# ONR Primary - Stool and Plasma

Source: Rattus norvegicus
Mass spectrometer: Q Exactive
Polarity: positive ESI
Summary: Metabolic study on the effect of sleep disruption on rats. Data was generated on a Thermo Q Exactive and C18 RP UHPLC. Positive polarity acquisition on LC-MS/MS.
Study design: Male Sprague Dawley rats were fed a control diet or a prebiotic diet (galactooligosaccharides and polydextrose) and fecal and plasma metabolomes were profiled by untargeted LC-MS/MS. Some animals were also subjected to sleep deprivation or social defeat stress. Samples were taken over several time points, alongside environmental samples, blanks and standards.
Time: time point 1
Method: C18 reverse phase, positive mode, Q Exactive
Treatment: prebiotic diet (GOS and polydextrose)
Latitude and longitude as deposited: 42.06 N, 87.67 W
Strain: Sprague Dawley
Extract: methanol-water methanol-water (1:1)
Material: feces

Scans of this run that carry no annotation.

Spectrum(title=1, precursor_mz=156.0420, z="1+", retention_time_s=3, mz_values=np.array([55.935, 72.938, 74.097, 90.948, 108.959, 113.964, 114.965, 115.964, 128.951, 130.063, 131.974, 132.977, 133.975, 156.042]), intensity_values=np.array([22, 311, 151, 140, 34, 381, 42, 25, 32, 114, 262, 23, 21, 999]))

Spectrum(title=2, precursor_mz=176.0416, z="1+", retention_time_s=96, mz_values=np.array([56.966, 70.066, 97.008, 125.002, 142.020, 144.020, 146.962, 151.025, 153.026]), intensity_values=np.array([144, 181, 175, 608, 997, 248, 209, 327, 999]))

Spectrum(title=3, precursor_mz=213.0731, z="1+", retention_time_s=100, mz_values=np.array([54.013, 70.066, 72.081, 84.081, 86.097, 88.076, 91.980, 112.076, 115.003, 153.055, 164.126, 193.886, 213.073]), intensity_values=np.array([48, 117, 90, 104, 116, 61, 63, 63, 71, 73, 56, 68, 999]))

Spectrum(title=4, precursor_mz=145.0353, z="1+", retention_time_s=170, mz_values=np.array([84.960, 86.097, 89.039, 97.008, 117.034, 121.966, 122.019, 145.036]), intensity_values=np.array([79, 37, 162, 88, 192, 70, 999, 46]))

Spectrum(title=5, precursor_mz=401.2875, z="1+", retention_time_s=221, mz_values=np.array([70.066, 72.082, 84.081, 86.097, 120.081, 136.914, 214.775, 401.287]), intensity_values=np.array([109, 56, 94, 62, 42, 39, 46, 999]))

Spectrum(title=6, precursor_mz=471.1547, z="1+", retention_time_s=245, mz_values=np.array([60.045, 84.082, 127.970, 133.102, 341.090, 467.972, 471.156]), intensity_values=np.array([44, 68, 52, 49, 111, 54, 999]))

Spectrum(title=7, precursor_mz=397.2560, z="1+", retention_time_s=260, mz_values=np.array([62.026, 73.081, 81.070, 86.097, 91.091, 379.292, 397.256]), intensity_values=np.array([46, 52, 61, 68, 48, 85, 999]))

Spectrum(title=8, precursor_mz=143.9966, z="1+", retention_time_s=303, mz_values=np.array([56.966, 79.018, 84.960, 88.024, 97.008, 102.971, 116.002, 120.024, 120.981, 121.966, 122.019, 134.013]), intensity_values=np.array([54, 181, 784, 212, 92, 207, 37, 81, 114, 157, 999, 64]))

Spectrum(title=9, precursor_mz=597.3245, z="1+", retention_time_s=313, mz_values=np.array([58.919, 98.929, 106.951, 107.903, 116.071, 162.055, 180.101, 228.102, 303.178, 341.186, 342.188, 369.178, 414.955]), intensity_values=np.array([57, 68, 61, 58, 126, 128, 195, 749, 61, 999, 101, 316, 72]))

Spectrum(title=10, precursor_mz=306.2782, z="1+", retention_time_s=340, mz_values=np.array([55.017, 55.940, 123.044, 131.085, 151.111, 193.952, 236.011, 306.279]), intensity_values=np.array([47, 44, 163, 68, 150, 66, 68, 999]))

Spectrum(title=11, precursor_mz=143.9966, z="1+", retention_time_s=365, mz_values=np.array([56.966, 62.930, 70.013, 79.018, 84.960, 88.024, 97.008, 102.971, 116.002, 120.023, 120.981, 121.966, 122.019, 134.012]), intensity_values=np.array([108, 40, 66, 641, 999, 558, 36, 250, 36, 52, 108, 256, 529, 93]))

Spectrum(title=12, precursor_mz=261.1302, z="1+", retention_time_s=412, mz_values=np.array([136.934, 147.117, 208.127, 237.142, 261.131]), intensity_values=np.array([69, 69, 94, 89, 999]))

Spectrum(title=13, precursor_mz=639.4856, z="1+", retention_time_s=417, mz_values=np.array([321.210, 322.213, 339.220, 340.225, 357.231, 358.235, 375.242, 380.248, 639.485]), intensity_values=np.array([331, 32, 999, 71, 800, 63, 135, 52, 82]))

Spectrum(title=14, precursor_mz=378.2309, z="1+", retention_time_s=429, mz_values=np.array([337.204, 355.215, 356.218, 373.227]), intensity_values=np.array([345, 999, 71, 170]))

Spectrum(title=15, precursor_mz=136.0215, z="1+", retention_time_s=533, mz_values=np.array([53.068, 54.058, 94.900, 107.086, 109.077, 136.022]), intensity_values=np.array([27, 25, 71, 29, 76, 999]))
